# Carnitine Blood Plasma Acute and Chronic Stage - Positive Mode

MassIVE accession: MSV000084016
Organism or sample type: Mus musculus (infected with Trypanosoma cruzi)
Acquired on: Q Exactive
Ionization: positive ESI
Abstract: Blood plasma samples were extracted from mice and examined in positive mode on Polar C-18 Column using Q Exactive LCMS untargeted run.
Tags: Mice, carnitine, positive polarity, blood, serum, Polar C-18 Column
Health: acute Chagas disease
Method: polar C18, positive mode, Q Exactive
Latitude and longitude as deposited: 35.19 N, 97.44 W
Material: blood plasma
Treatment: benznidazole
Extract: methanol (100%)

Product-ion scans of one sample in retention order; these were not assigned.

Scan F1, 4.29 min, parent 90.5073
```
- 56.9655/419
- 60.0452/84
- 72.0449/63
- 72.0814/999
```

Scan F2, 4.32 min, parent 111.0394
```
- 78.9993/38
- 88.0047/999
- 97.0100/523
- 106.0154/24
```

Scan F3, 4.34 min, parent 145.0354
```
- 60.9872/36
- 62.9298/113
- 71.0498/39
- 78.9976/63
- 97.0080/114
- 99.0445/122
- 103.9558/35
- 104.0088/44
- 121.9664/254
- 122.0194/999
- 127.0391/30
- 140.0299/26
- 145.0352/114
```

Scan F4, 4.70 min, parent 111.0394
```
- 57.9356/20
- 78.9995/35
- 88.0047/999
- 97.0099/565
- 100.0121/26
- 106.0152/27
```

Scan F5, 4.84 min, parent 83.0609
```
- 55.0549/95
- 55.4095/67
- 60.6578/54
- 70.1577/69
- 70.1604/451
- 83.0609/999
```

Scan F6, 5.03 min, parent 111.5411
```
- 57.9356/46
- 78.9995/45
- 79.9973/29
- 88.0047/996
- 89.0024/999
- 97.0099/545
- 98.0076/601
- 100.0113/163
- 106.0151/44
- 107.0128/30
```

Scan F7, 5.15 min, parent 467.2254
```
- 271.0785/999
- 291.1207/145
- 467.2252/234
```

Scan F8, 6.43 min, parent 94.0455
```
- 62.0245/51
- 71.0297/999
- 80.0348/224
```

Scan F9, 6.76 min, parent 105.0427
```
- 53.0392/132
- 60.0815/190
- 61.0849/274
- 79.0548/307
- 95.0498/176
- 105.0451/999
```

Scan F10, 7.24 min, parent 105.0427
```
- 54.0215/227
- 61.0849/456
- 75.0524/201
- 95.0497/442
- 105.0453/999
```

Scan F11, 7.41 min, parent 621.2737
```
- 57.0706/249
- 83.0497/605
- 91.0547/327
- 98.9845/164
- 105.0702/133
- 117.0701/71
- 131.0856/494
- 141.0702/76
- 147.1168/174
- 151.0155/70
- 337.0233/373
- 361.2737/144
- 377.0547/149
- 393.0862/87
- 453.0856/70
- 509.1476/197
- 565.2109/999
- 621.2733/353
```

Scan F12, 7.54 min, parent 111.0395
```
- 57.9356/21
- 78.9996/34
- 88.0047/999
- 97.0099/508
- 100.0113/77
- 106.0151/43
```

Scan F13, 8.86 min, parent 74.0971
```
- 56.0503/166
- 57.0342/42
- 57.0706/13
- 74.0970/999
```

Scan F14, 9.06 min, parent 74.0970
```
- 56.0502/160
- 57.0342/43
- 57.0706/14
- 74.0970/999
```

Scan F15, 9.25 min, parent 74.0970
```
- 56.0502/139
- 57.0342/28
- 57.0454/7
- 57.0706/18
- 74.0970/999
```

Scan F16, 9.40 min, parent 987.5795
```
- 203.1431/40
- 219.1742/236
- 791.4326/999
- 987.5790/253
```

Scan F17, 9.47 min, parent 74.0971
```
- 56.0503/143
- 57.0343/20
- 57.0706/17
- 74.0970/999
```

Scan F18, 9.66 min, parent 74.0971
```
- 56.0503/161
- 57.0343/17
- 57.0455/7
- 57.0706/17
- 74.0970/999
```

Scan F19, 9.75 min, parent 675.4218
```
- 69.9136/20
- 81.9776/18
- 86.0969/152
- 101.1408/17
- 119.0859/30
- 125.0001/139
- 179.0566/18
- 184.0733/689
- 199.0235/20
- 235.2700/18
- 267.1150/26
- 328.3539/21
- 376.3073/20
- 561.8088/23
- 675.4222/999
```

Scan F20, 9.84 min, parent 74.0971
```
- 56.0503/171
- 57.0343/19
- 57.0706/13
- 74.0970/999
```

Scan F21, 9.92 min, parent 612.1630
```
- 73.0475/203
- 91.0578/426
- 114.0736/117
- 167.0555/44
- 223.0636/367
- 225.0428/943
- 227.0221/160
- 266.9989/184
- 268.9778/95
- 281.0496/102
- 283.0304/198
- 285.0095/271
- 297.0822/212
- 299.0614/999
- 322.0759/52
- 355.0695/546
- 371.1016/85
- 373.0810/52
```

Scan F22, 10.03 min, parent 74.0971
```
- 56.0503/192
- 57.0342/18
- 57.0455/5
- 57.0706/11
- 74.0970/999
```

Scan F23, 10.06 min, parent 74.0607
```
- 56.0503/237
- 57.0343/24
- 57.0706/17
- 74.0607/999
```

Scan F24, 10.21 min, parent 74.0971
```
- 56.0502/194
- 57.0343/21
- 57.0706/13
- 74.0970/999
```

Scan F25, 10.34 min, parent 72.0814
```
- 53.0394/11
- 54.0346/15
- 55.0186/46
- 55.0550/273
- 56.0502/22
- 57.0580/110
- 70.0658/14
- 72.0814/999
```

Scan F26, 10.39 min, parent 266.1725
```
- 69.0703/16
- 70.0656/13
- 72.9875/13
- 96.0561/16
- 97.0763/22
- 129.9877/31
- 239.1019/18
- 253.9610/15
- 266.1721/999
```

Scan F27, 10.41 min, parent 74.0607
```
- 56.0502/246
- 57.0342/22
- 57.0455/9
- 57.0536/5
- 57.0707/6
- 58.0658/6
- 59.0737/8
- 74.0606/999
```

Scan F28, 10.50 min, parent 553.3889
```
- 70.9533/26
- 70.9652/127
- 125.1163/30
- 136.0399/30
- 142.9395/43
- 281.9190/30
- 313.1804/999
- 316.8300/31
- 490.3594/34
- 553.3878/891
```

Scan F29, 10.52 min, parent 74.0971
```
- 56.0502/226
- 57.0342/21
- 57.0454/6
- 57.0706/11
- 74.0970/999
```

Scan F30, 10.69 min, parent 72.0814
```
- 53.0393/9
- 54.0346/11
- 55.0186/38
- 55.0550/238
- 56.0502/20
- 57.0581/96
- 70.0657/14
- 72.0814/999
```
